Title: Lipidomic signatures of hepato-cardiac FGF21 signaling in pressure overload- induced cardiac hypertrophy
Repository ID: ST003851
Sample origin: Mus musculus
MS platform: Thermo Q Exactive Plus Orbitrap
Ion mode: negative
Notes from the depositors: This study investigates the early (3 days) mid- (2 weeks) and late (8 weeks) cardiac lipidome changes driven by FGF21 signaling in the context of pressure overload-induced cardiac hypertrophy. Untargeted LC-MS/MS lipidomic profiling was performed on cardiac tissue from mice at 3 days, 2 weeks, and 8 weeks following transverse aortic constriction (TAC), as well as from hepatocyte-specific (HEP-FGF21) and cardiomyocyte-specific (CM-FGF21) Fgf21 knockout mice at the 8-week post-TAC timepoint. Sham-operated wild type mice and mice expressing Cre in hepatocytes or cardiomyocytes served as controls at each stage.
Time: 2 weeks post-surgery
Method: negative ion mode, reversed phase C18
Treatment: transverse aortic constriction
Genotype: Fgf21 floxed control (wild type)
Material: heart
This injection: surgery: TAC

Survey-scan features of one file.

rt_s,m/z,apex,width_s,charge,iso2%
342,920.4400,1.1e5,6,1,-
342,367.0040,1.0e5,28,-,-
342,671.0357,9.1e4,17,-,-
342,445.0319,7.1e4,57,-,-
342,791.5067,7.1e4,21,-,-
342,575.0160,7.0e4,25,-,-
342,623.0538,6.6e4,31,-,-
342,627.0287,6.4e4,36,-,-
343,855.4993,1.1e5,10,-,-
343,557.0252,9.5e4,19,-,-
343,417.0370,7.4e4,18,-,-
343,571.0410,6.8e4,50,-,-
343,280.9856,6.5e4,3,-,-
343,543.0097,6.4e4,9,-,-
343,427.0412,6.3e4,5,-,-
343,218.9878,1.3e5,6,-,-
343,349.0134,1.1e5,8,-,-
343,932.3998,8.5e4,7,-,-
343,317.0070,7.2e4,10,-,-
343,481.3329,7.0e4,16,-,-
343,787.2327,6.3e4,6,-,-
344,884.4403,1.9e5,6,1,-
344,395.0353,8.9e4,7,-,-
344,481.0129,8.7e4,21,-,-
344,413.0257,8.4e4,40,-,-
344,641.0447,8.3e4,29,-,-
344,931.4012,7.3e4,3,-,-
344,705.0575,7.3e4,10,-,-
344,267.0098,7.1e4,9,-,-
344,885.5416,7.1e4,10,-,-
344,573.0569,6.8e4,7,-,-
344,661.0314,6.8e4,12,-,-
344,555.0289,6.5e4,26,-,-
344,475.0221,6.5e4,24,-,-
344,235.0030,6.5e4,8,-,-
345,230.9882,1.1e5,14,-,-
345,577.0319,7.6e4,37,-,-
345,545.0256,7.1e4,88,-,-
345,613.0503,7.0e4,34,-,-
345,499.0404,6.9e4,5,-,-
345,169.0858,6.8e4,20,-,-
345,511.0214,6.8e4,6,-,-
345,715.0416,6.8e4,11,-,-
345,236.9953,6.4e4,62,-,-
345,621.0567,6.4e4,5,-,-
345,495.0091,6.3e4,65,-,-
346,854.4958,2.3e5,11,-,-
346,937.4430,2.2e5,12,1,-
346,795.5184,1.3e5,9,1,-
346,381.0198,9.6e4,10,-,-
346,363.0094,9.5e4,100,-,-
346,611.0341,9.3e4,66,-,-
346,487.0205,9.2e4,102,-,-
346,595.0229,8.8e4,28,-,-
346,513.0191,8.6e4,44,-,-
346,625.0498,8.3e4,94,-,-
346,285.0005,8.3e4,6,-,-
346,399.0267,7.9e4,56,-,-
346,765.5276,6.9e4,8,-,-
346,673.0511,6.9e4,39,-,-
346,331.0230,6.7e4,11,-,-
346,605.0439,6.6e4,29,-,-
346,457.0317,6.5e4,6,-,-
346,170.9863,1.9e5,65,-,-
346,999.4909,1.3e5,11,-,-
346,834.5301,9.3e4,16,-,-
346,559.0411,9.2e4,22,-,-
346,397.0310,7.8e4,95,-,-
346,653.0447,7.7e4,49,-,-
346,399.0101,7.5e4,35,-,-
346,603.0476,7.2e4,56,-,-
346,639.0482,7.2e4,6,-,-
346,385.0114,7.2e4,67,-,-
346,575.0348,6.9e4,20,-,-
346,691.0415,6.9e4,25,-,-
346,477.0379,6.8e4,37,-,-
347,303.0075,8.2e4,37,-,-
347,435.0080,7.8e4,12,-,-
347,385.0313,7.5e4,11,-,-
347,693.0379,6.9e4,64,-,-
347,964.5383,6.3e4,10,1,-
348,222.9994,1.4e5,30,-,-
348,998.4918,6.4e4,9,-,-
349,827.5552,9.2e4,9,-,-
349,413.0060,8.1e4,35,-,-
349,313.0121,7.6e4,8,-,-
349,473.0052,6.4e4,5,-,-
349,744.4981,1.2e5,11,-,-
349,305.0231,1.2e5,36,-,-
349,1000.4932,7.8e4,10,-,-
349,525.0190,7.1e4,83,-,-
350,834.5668,2.5e5,16,-,-
350,259.0010,1.6e5,107,-,-
350,581.0440,6.5e4,6,-,-
351,255.0061,8.2e4,100,-,-
351,295.0014,7.6e4,76,-,-
351,747.0476,7.0e4,20,-,-
351,1025.5073,6.3e4,5,-,-
352,246.9998,1.4e5,32,-,-
352,403.0214,9.9e4,39,-,-
352,308.9981,9.8e4,30,-,-
352,485.0246,9.3e4,38,-,-
352,565.0122,8.3e4,33,-,-
352,515.0516,7.7e4,29,-,-
352,431.0161,7.5e4,53,-,-
352,247.0198,7.2e4,25,-,-
352,499.0212,6.5e4,34,-,-
352,227.0128,6.3e4,11,-,-
353,220.9837,7.5e4,117,-,-
353,778.5695,2.1e5,7,1,-
353,300.9919,1.1e5,22,-,-
353,287.9038,8.6e4,7,-,-
353,305.0033,8.4e4,48,-,-
353,154.9913,8.1e4,104,-,-
353,202.8563,7.9e4,6,-,-
353,274.9960,6.8e4,33,-,-
353,784.5141,6.7e4,18,-,-
354,201.8581,3.1e5,6,-,-
354,892.5474,2.3e5,5,1,-
354,200.1184,1.3e5,35,-,-
354,686.4774,8.3e4,9,-,-
354,380.9999,7.8e4,30,-,-
355,848.5464,1.3e5,12,-,-
355,198.8635,1.2e5,7,-,-
355,212.9972,1.1e5,11,-,-
355,199.8502,9.8e4,7,-,-
355,259.9010,9.3e4,7,-,-
355,848.4266,9.3e4,5,-,-
355,245.0041,9.0e4,20,-,-
355,555.0087,6.7e4,23,-,-
355,459.0280,6.4e4,13,-,-
355,215.8453,1.3e5,7,-,-
355,319.0026,9.8e4,39,-,-
355,865.5702,8.4e4,8,-,-
355,313.0122,7.2e4,18,-,-
355,279.0065,6.7e4,82,-,-
355,463.0028,6.5e4,14,-,-
355,503.0157,6.4e4,37,-,-
355,332.8272,6.3e4,9,-,-
356,341.0043,1.4e5,88,-,-
356,835.5702,1.3e5,17,-,-
356,336.9934,1.0e5,19,-,-
356,253.0104,6.6e4,34,-,-
357,790.5397,2.6e5,9,-,-
357,221.0036,7.0e4,38,-,-
357,236.9953,8.0e4,24,-,-
357,268.9857,7.7e4,25,-,-
357,433.0485,7.4e4,57,-,-
358,212.9971,1.1e5,4,-,-
358,265.0106,1.0e5,39,-,-
358,429.0369,1.0e5,26,-,-
358,483.0090,9.5e4,25,-,-
358,435.0275,7.5e4,86,-,-
358,607.0224,6.4e4,5,-,-
358,467.0142,6.4e4,30,-,-
359,791.5430,1.3e5,11,-,-
359,192.9884,1.1e5,39,-,-
359,228.9926,7.2e4,17,-,-
359,377.0248,6.6e4,7,-,-
359,483.0454,7.9e4,101,-,-
359,429.0173,6.6e4,16,-,-
359,629.0252,6.5e4,43,-,-
359,619.0217,6.5e4,31,-,-
359,169.0858,6.4e4,25,-,-
360,766.5401,1.9e5,8,-,-
360,245.0041,8.9e4,13,-,-
361,976.4921,2.6e5,11,-,-
361,230.9879,8.3e4,4,-,-
361,397.0113,7.2e4,92,-,-
361,597.0557,6.5e4,22,-,-
361,816.5340,9.8e4,13,1,-
361,255.0260,8.5e4,36,-,-
361,289.0117,7.4e4,16,-,-
361,557.0254,7.3e4,5,-,-
361,607.0595,6.5e4,25,-,-
362,974.4922,2.5e5,9,-,-
362,940.5384,1.9e5,11,1,-
362,262.9951,1.2e5,79,-,-
362,220.8867,1.0e5,10,-,-
362,321.0182,1.0e5,51,-,-
362,169.0070,6.5e4,10,-,-
362,547.0583,6.4e4,26,-,-
363,885.5511,1.6e5,11,1,-
363,271.0012,8.2e4,95,-,-
363,266.9899,6.7e4,22,-,-
363,767.5434,1.1e5,10,-,-
363,873.5410,9.4e4,11,-,-
363,977.4942,8.3e4,10,-,-
363,836.5245,8.0e4,7,1,-
363,295.0013,7.3e4,16,-,-
363,513.0360,7.1e4,20,-,-
363,559.0215,7.0e4,26,-,-
363,347.0140,6.9e4,32,-,-
364,894.5492,1.6e5,9,1,-
364,773.5252,1.2e5,11,-,-
364,212.9973,9.5e4,14,-,-
364,796.5149,8.0e4,9,-,-
364,481.0301,6.4e4,94,-,-
365,358.9955,8.2e4,38,-,-
365,720.4988,7.8e4,6,-,-
365,901.5805,6.6e4,11,-,-
366,888.5768,8.4e4,9,1,-
366,230.9879,7.7e4,3,-,-
368,832.5509,1.7e5,9,-,-
368,186.9977,1.1e5,40,-,-
368,815.5348,7.0e4,8,-,-
368,765.5182,1.2e5,9,-,-
368,897.5508,6.3e4,6,-,-
369,287.9038,1.0e5,12,-,-
369,230.9878,8.6e4,3,-,-
369,335.0141,8.1e4,37,-,-
370,961.4535,9.2e4,9,1,-
370,315.0078,9.4e4,57,-,-
370,171.0188,7.2e4,24,-,-
370,910.4398,6.9e4,8,-,-
371,199.8502,1.6e5,10,-,-
371,784.5508,1.0e5,10,1,-
371,389.0059,8.4e4,62,-,-
371,833.5546,7.2e4,9,-,-
372,230.9877,8.4e4,13,-,-
372,491.3420,1.5e5,6,-,-
373,926.5933,2.0e5,8,1,-
373,395.0152,7.5e4,12,-,-
373,245.0042,9.9e4,11,-,-
373,401.0426,6.6e4,9,-,-
373,581.0439,6.4e4,24,-,-
374,215.8453,2.5e5,11,-,-
374,537.3295,1.5e5,4,-,-
374,405.0172,1.3e5,41,-,-
374,419.0328,1.2e5,37,-,-
374,180.9883,1.0e5,152,-,-
374,229.8612,7.4e4,10,-,-
374,463.0226,7.3e4,32,-,-
374,641.3591,7.1e4,5,-,-
374,539.0350,7.0e4,11,-,-
374,359.0142,6.3e4,7,-,-
374,193.0860,6.3e4,16,-,-
375,332.8273,1.5e5,13,-,-
375,301.9559,1.4e5,11,-,-
375,212.9971,1.1e5,6,-,-
375,547.0215,9.5e4,102,-,-
375,359.8462,8.1e4,12,-,-
375,535.0222,6.5e4,43,-,-
375,198.8635,3.2e5,6,-,-
375,202.8564,1.4e5,8,-,-
375,433.0119,9.6e4,103,-,-
375,356.9081,7.6e4,16,-,-
375,317.0070,6.5e4,14,-,-
375,555.0296,6.4e4,10,-,-
376,259.9011,2.5e5,4,-,-
376,314.8609,1.3e5,15,-,-
376,256.9064,1.2e5,4,-,-
376,385.0313,6.5e4,20,-,-
377,820.5510,2.2e5,8,1,-
377,187.9772,1.9e5,11,-,-
377,866.5929,1.8e5,9,1,-
377,473.2830,1.6e5,9,-,-
377,161.9124,1.5e5,5,-,-
377,298.8657,8.9e4,18,-,-
377,157.8997,8.7e4,5,-,-
377,381.0198,7.2e4,21,-,-
377,392.8386,7.0e4,7,-,-
377,607.0415,7.0e4,7,-,-
377,527.0349,6.5e4,29,-,-
379,911.4382,2.9e5,16,-,-
379,904.4454,2.8e5,5,-,-
379,531.3501,2.3e5,5,-,-
379,340.8601,2.2e5,8,-,-
379,325.1848,2.2e5,7,-,-
379,311.1691,1.8e5,7,-,-
379,514.2658,1.7e5,5,-,-
379,297.1627,1.5e5,7,-,-
379,351.0090,1.3e5,40,-,-
379,497.0247,1.0e5,79,-,-
379,297.1532,8.0e4,7,-,-
380,797.5346,3.2e5,5,1,-
380,178.9766,3.1e5,7,-,-
380,800.5244,2.8e5,5,-,-
380,531.2377,1.9e5,5,-,-
380,846.5298,1.8e5,5,-,-
380,766.5407,1.6e5,5,-,-
380,512.2811,1.6e5,5,-,-
380,902.5933,1.5e5,7,1,-
380,936.4558,1.5e5,5,-,-
380,152.9956,1.5e5,83,-,-
380,194.9233,1.2e5,7,-,-
380,154.9729,1.1e5,7,-,-
380,221.0241,1.1e5,6,-,-
380,529.2379,9.3e4,5,-,-
380,643.0408,8.6e4,90,-,-
380,215.0130,7.5e4,13,-,-
380,247.0197,6.9e4,8,-,-
380,589.0319,6.9e4,10,-,-
380,231.0081,6.4e4,22,-,-
381,712.4931,2.5e5,13,1,-
381,867.5510,2.3e5,8,-,-
381,760.4918,1.9e5,7,-,-
381,368.9997,8.9e4,42,-,-
381,525.2391,7.1e4,7,-,-
382,841.5370,2.4e5,13,-,-
382,918.5476,2.1e5,19,1,-
382,687.5460,1.9e5,8,-,-
382,846.5654,1.5e5,5,-,-
382,561.0370,1.2e5,28,-,-
382,183.0062,1.0e5,10,-,-
382,653.0445,7.9e4,9,-,-
383,687.5340,2.1e5,8,-,-
383,162.8921,2.1e5,14,-,-
383,233.0039,1.5e5,130,-,-
383,517.0310,1.2e5,12,-,-
383,281.0052,1.0e5,12,-,-
383,391.0024,8.7e4,38,-,-
384,557.0255,1.1e5,18,-,-
384,269.0055,8.0e4,18,-,-
385,204.9394,2.8e5,5,-,-
385,851.3747,1.8e5,6,-,-
385,293.1762,1.1e5,28,-,-
385,842.5290,1.1e5,4,-,-
385,333.0186,1.1e5,14,-,-
385,187.8876,8.1e4,9,-,-
386,904.5121,1.7e5,12,-,-
386,201.9398,1.1e5,8,-,-
386,198.9408,8.9e4,25,-,-
386,445.0117,8.2e4,13,-,-
386,965.5413,3.0e5,15,1,-
386,834.5671,2.3e5,8,-,-
387,159.8925,2.3e5,5,-,-
387,849.7533,1.7e5,5,-,-
387,190.8872,1.2e5,7,-,-
387,158.8918,1.1e5,10,-,-
387,212.5175,8.8e4,4,-,-
387,447.0276,1.5e5,29,-,-
387,202.9387,1.2e5,26,-,-
387,463.0226,9.3e4,29,-,-
388,160.8914,1.7e5,26,-,-
389,732.4976,2.2e5,10,-,-
389,227.0126,8.2e4,8,-,-
389,868.5555,8.1e4,5,-,-
389,1000.4926,2.4e5,14,-,-
389,257.0052,1.2e5,5,-,-
389,371.0152,1.2e5,13,-,-
389,919.5508,1.1e5,9,-,-
389,245.0038,8.6e4,6,-,-
390,373.0111,1.4e5,17,-,-
390,469.0295,1.2e5,127,-,-
390,222.9994,1.1e5,5,-,-
390,619.0209,9.0e4,8,-,-
390,248.9989,8.1e4,5,-,-
390,533.0057,8.0e4,6,-,-
391,341.0043,1.3e5,19,-,-
391,661.0312,9.5e4,9,-,-
391,397.0113,8.8e4,8,-,-
391,385.0312,6.6e4,19,-,-
391,169.0857,6.6e4,4,-,-
391,752.5361,1.8e5,9,-,-
391,246.9998,1.3e5,25,-,-
391,541.0310,9.8e4,15,-,-
391,491.0338,7.6e4,20,-,-
391,224.9951,7.4e4,23,-,-
392,152.9956,1.7e5,17,-,-
392,787.5128,9.5e4,8,-,-
392,429.0369,9.3e4,10,-,-
392,643.0407,9.2e4,21,-,-
392,517.0311,7.3e4,8,-,-
392,183.0063,7.2e4,24,-,-
392,535.0217,6.3e4,22,-,-
393,192.9883,1.1e5,22,-,-
393,230.9879,1.0e5,3,-,-
393,509.0241,9.7e4,9,-,-
393,391.0026,8.5e4,21,-,-
393,716.5033,1.1e5,4,-,-
393,501.0365,1.0e5,15,-,-
393,419.0331,9.4e4,11,-,-
393,182.9863,9.3e4,19,-,-
393,401.0422,8.1e4,23,-,-
393,204.9885,7.4e4,23,-,-
393,545.0057,7.3e4,10,-,-
393,623.0339,7.2e4,12,-,-
393,697.0499,6.8e4,21,-,-
394,918.4440,2.6e5,10,-,-
394,874.5611,1.5e5,13,-,-
394,351.0089,1.4e5,20,-,-
394,337.0298,1.1e5,16,-,-
394,201.9399,1.0e5,17,-,-
394,483.0089,1.0e5,23,-,-
394,465.0181,9.9e4,31,-,-
394,479.0335,9.4e4,5,-,-
394,717.5065,8.0e4,6,-,-
394,215.0130,7.6e4,20,-,-
394,657.0563,7.6e4,21,-,-
394,427.0213,7.5e4,21,-,-
394,435.0273,7.1e4,7,-,-
394,800.5451,6.5e4,12,-,-
394,920.4458,2.5e5,9,-,-
394,998.4911,2.1e5,23,-,-
394,822.5670,2.0e5,10,1,-
394,226.9943,1.2e5,24,-,-
394,529.0307,9.8e4,24,-,-
394,451.0392,9.2e4,17,-,-
394,459.0276,8.5e4,11,-,-
